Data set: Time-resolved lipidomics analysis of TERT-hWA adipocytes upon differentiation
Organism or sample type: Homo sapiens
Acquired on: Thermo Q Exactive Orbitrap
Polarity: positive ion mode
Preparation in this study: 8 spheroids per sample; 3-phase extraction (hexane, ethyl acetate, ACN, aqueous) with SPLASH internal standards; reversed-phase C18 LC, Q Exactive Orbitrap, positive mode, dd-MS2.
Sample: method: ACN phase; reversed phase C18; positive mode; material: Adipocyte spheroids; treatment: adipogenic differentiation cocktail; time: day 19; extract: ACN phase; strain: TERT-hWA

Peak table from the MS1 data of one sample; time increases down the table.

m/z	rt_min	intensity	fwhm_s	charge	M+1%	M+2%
385.873	2.87	2.0e4	37	-	-	-
408.333	2.92	1.5e5	13	-	-	-
466.330	2.92	5.2e4	24	-	-	-
546.357	2.92	5.0e4	16	-	-	-
299.259	2.92	5.0e4	80	-	-	-
436.364	2.92	3.3e4	16	-	-	-
395.277	2.92	3.3e4	11	-	-	-
378.301	2.96	5.7e4	16	-	-	-
636.480	2.96	4.8e4	11	-	-	-
315.232	2.96	4.0e4	11	-	-	-
380.199	2.96	3.3e4	112	-	-	-
428.338	2.96	2.8e4	16	-	-	-
360.238	2.96	2.8e4	75	-	-	-
514.815	2.96	2.7e4	93	-	-	-
321.241	2.96	2.6e4	13	-	-	-
302.269	2.96	2.4e4	24	-	-	-
269.137	2.96	2.4e4	88	-	-	-
332.244	2.96	2.3e4	42	-	-	-
394.318	3.00	5.4e4	13	-	-	-
400.343	3.00	4.2e4	11	-	-	-
422.348	3.00	4.0e4	32	-	-	-
399.359	3.05	1.4e5	11	-	-	-
372.348	3.05	1.1e5	11	-	-	-
273.221	3.05	2.9e4	18	-	-	-
317.886	3.05	2.7e4	50	-	-	-
307.857	3.05	2.5e4	114	-	-	-
294.192	3.05	2.4e4	56	-	-	-
364.306	3.09	1.8e5	13	-	-	-
392.337	3.09	5.8e4	18	-	-	-
554.786	3.09	2.3e4	21	-	-	-
323.191	3.09	2.3e4	26	-	-	-
564.815	3.09	1.9e4	16	-	-	-
304.895	3.14	1.3e5	273	-	-	-
328.321	3.14	9.3e4	157	-	-	-
428.374	3.14	8.4e4	13	-	-	-
451.326	3.14	3.5e4	80	-	-	-
616.817	3.14	2.6e4	42	-	-	-
309.284	3.14	2.4e4	40	-	-	-
292.212	3.14	1.8e4	29	-	-	-
418.259	3.18	7.6e4	13	-	-	-
615.488	3.18	5.6e4	101	-	-	-
344.316	3.18	5.5e4	48	-	-	-
401.233	3.18	5.4e4	16	-	-	-
665.501	3.18	4.8e4	13	-	-	-
498.828	3.18	4.0e4	243	-	-	-
321.206	3.18	3.1e4	16	-	-	-
366.264	3.18	2.9e4	16	-	-	-
408.260	3.18	2.0e4	21	-	-	-
394.296	3.22	3.3e4	67	-	-	-
399.178	3.22	3.0e4	18	-	-	-
462.148	3.22	2.6e4	74	-	-	-
496.827	3.22	2.5e4	56	-	-	-
550.844	3.22	2.3e4	77	-	-	-
399.395	3.27	1.3e5	13	-	-	-
376.319	3.27	1.2e5	13	-	-	-
329.245	3.27	1.1e5	8	-	-	-
571.462	3.27	8.8e4	107	-	-	-
320.280	3.27	8.7e4	16	-	-	-
348.311	3.27	6.2e4	16	-	-	-
496.311	3.27	5.4e4	16	-	-	-
306.192	3.27	2.6e4	80	-	-	-
252.181	3.27	2.5e4	88	-	-	-
311.256	3.31	1.3e5	80	-	-	-
372.882	3.31	9.5e4	251	-	-	-
586.310	3.31	9.0e4	13	-	-	-
375.067	3.31	3.5e4	109	-	-	-
442.828	3.31	3.0e4	77	-	-	-
360.208	3.31	2.3e4	16	-	-	-
529.433	3.36	1.8e5	21	-	-	-
328.358	3.36	1.6e5	187	-	-	-
516.391	3.36	1.0e5	11	-	-	-
671.331	3.36	6.5e4	13	-	-	-
359.254	3.36	5.0e4	462	-	-	-
649.349	3.36	4.3e4	13	-	-	-
677.328	3.36	4.0e4	11	-	-	-
555.397	3.36	3.7e4	11	-	-	-
272.150	3.36	3.3e4	75	-	-	-
328.249	3.36	3.0e4	30	-	-	-
694.521	3.36	3.0e4	11	-	-	-
537.166	3.36	2.9e4	27	-	-	-
251.001	3.36	2.8e4	21	-	-	-
251.128	3.36	2.8e4	69	-	-	-
392.265	3.36	2.7e4	38	-	-	-
376.270	3.40	1.7e5	11	-	-	-
352.321	3.40	1.7e5	19	-	-	-
483.409	3.40	1.6e5	67	-	-	-
550.376	3.40	1.6e5	13	-	-	-
567.356	3.40	1.3e5	13	1	24	-
374.304	3.40	1.2e5	16	-	-	-
687.357	3.40	1.2e5	16	-	-	-
397.380	3.40	1.1e5	13	-	-	-
609.341	3.40	8.1e4	13	-	-	-
527.387	3.40	7.7e4	13	-	-	-
755.344	3.40	7.0e4	11	-	-	-
409.293	3.40	5.3e4	19	-	-	-
259.206	3.40	4.6e4	206	-	-	-
295.957	3.40	2.9e4	155	-	-	-
355.282	3.40	2.8e4	38	-	-	-
271.227	3.40	2.7e4	27	-	-	-
644.833	3.40	2.5e4	72	-	-	-
280.097	3.40	2.4e4	109	-	-	-
351.330	3.44	8.3e4	115	-	-	-
422.291	3.44	6.9e4	155	-	-	-
356.316	3.44	6.2e4	24	-	-	-
432.370	3.44	5.5e4	22	-	-	-
457.234	3.44	3.0e4	64	-	-	-
330.228	3.44	2.7e4	88	-	-	-
509.335	3.49	1.7e5	11	-	-	-
486.347	3.49	1.5e5	8	-	-	-
531.317	3.49	9.3e4	11	-	-	-
418.317	3.49	6.2e4	11	-	-	-
298.245	3.49	3.9e4	16	-	-	-
385.154	3.49	3.5e4	72	-	-	-
371.316	3.49	2.3e4	30	-	-	-
439.383	3.54	1.6e5	67	-	-	-
381.204	3.54	1.6e5	8	-	-	-
420.333	3.54	1.6e5	11	-	-	-
636.424	3.54	1.3e5	19	1	42	-
472.364	3.54	9.7e4	14	-	-	-
401.269	3.54	7.0e4	14	-	-	-
466.411	3.54	5.6e4	48	-	-	-
290.277	3.54	5.2e4	40	-	-	-
453.341	3.54	3.9e4	120	-	-	-
377.327	3.58	5.5e4	131	-	-	-
346.296	3.58	4.5e4	25	-	-	-
329.361	3.58	3.4e4	128	-	-	-
314.306	3.58	2.7e4	32	-	-	-
427.847	3.58	2.1e4	22	-	-	-
422.385	3.63	1.1e5	77	1	26	-
659.288	3.63	1.0e5	11	-	-	-
429.262	3.63	9.3e4	123	-	-	-
614.333	3.63	6.6e4	14	-	-	-
280.212	3.63	3.3e4	254	-	-	-
304.176	3.63	3.1e4	117	-	-	-
333.300	3.67	1.2e5	93	-	-	-
539.320	3.67	4.5e4	11	-	-	-
389.269	3.67	2.8e4	38	-	-	-
366.265	3.67	2.5e4	14	-	-	-
378.358	3.72	1.8e5	139	1	23	-
428.338	3.72	1.1e5	11	-	-	-
456.231	3.72	9.5e4	123	-	-	-
411.173	3.72	5.0e4	169	-	-	-
420.258	3.72	4.1e4	22	-	-	-
422.348	3.72	3.3e4	13	-	-	-
432.799	3.72	3.2e4	152	-	-	-
285.064	3.72	2.9e4	59	-	-	-
273.139	3.72	2.6e4	104	-	-	-
357.204	3.72	2.4e4	16	-	-	-
408.260	3.72	2.2e4	27	-	-	-
266.139	3.72	2.1e4	19	-	-	-
752.564	3.76	3.7e4	11	-	-	-
480.345	3.81	1.7e5	13	1	33	-
393.262	3.85	5.1e4	16	-	-	-
430.266	3.85	2.4e4	67	-	-	-
267.121	3.85	2.2e4	32	-	-	-
716.553	3.90	1.6e5	16	-	-	-
539.051	3.90	6.3e4	11	-	-	-
506.362	3.90	3.5e4	11	-	-	-
310.223	3.90	2.7e4	19	-	-	-
312.363	3.94	1.7e5	133	1	25	-
482.361	3.94	1.1e5	21	1	32	-
777.546	3.94	7.3e4	11	-	-	-
266.197	3.94	2.3e4	27	-	-	-
446.348	3.99	1.8e5	8	-	-	-
460.364	3.99	1.6e5	11	-	-	-
464.314	3.99	1.1e5	13	-	-	-
474.379	3.99	1.0e5	11	-	-	-
415.187	3.99	8.0e4	270	-	-	-
508.858	3.99	6.2e4	308	-	-	-
384.312	3.99	6.1e4	11	-	-	-
576.845	3.99	5.3e4	123	-	-	-
508.378	3.99	4.5e4	16	-	-	-
482.856	3.99	3.4e4	195	-	-	-
344.207	3.99	3.1e4	46	-	-	-
755.533	4.03	1.2e5	11	-	-	-
440.870	4.03	9.2e4	240	-	-	-
416.813	4.03	5.4e4	412	-	-	-
514.876	4.03	3.8e4	19	-	-	-
275.237	4.03	3.6e4	115	-	-	-
261.222	4.03	3.2e4	107	-	-	-
560.873	4.03	3.0e4	160	-	-	-
323.190	4.03	2.8e4	67	-	-	-
260.150	4.03	2.8e4	53	-	-	-
733.519	4.07	1.5e5	11	2	101	-
425.267	4.07	1.4e5	11	-	-	-
290.867	4.07	1.4e5	449	-	-	-
373.238	4.07	1.4e5	11	-	-	-
447.249	4.07	1.3e5	8	-	-	-
478.439	4.07	6.7e4	11	-	-	-
385.873	4.07	3.4e4	61	-	-	-
486.798	4.07	3.2e4	75	-	-	-
276.217	4.07	2.7e4	83	-	-	-
308.207	4.07	2.6e4	53	-	-	-
644.833	4.07	2.4e4	43	-	-	-
480.353	4.12	6.7e4	121	-	-	-
369.384	4.16	1.9e5	13	1	22	-
378.335	4.16	3.1e4	69	-	-	-
290.277	4.16	2.3e4	16	-	-	-
422.348	4.21	3.3e4	18	-	-	-
385.154	4.21	2.3e4	16	-	-	-
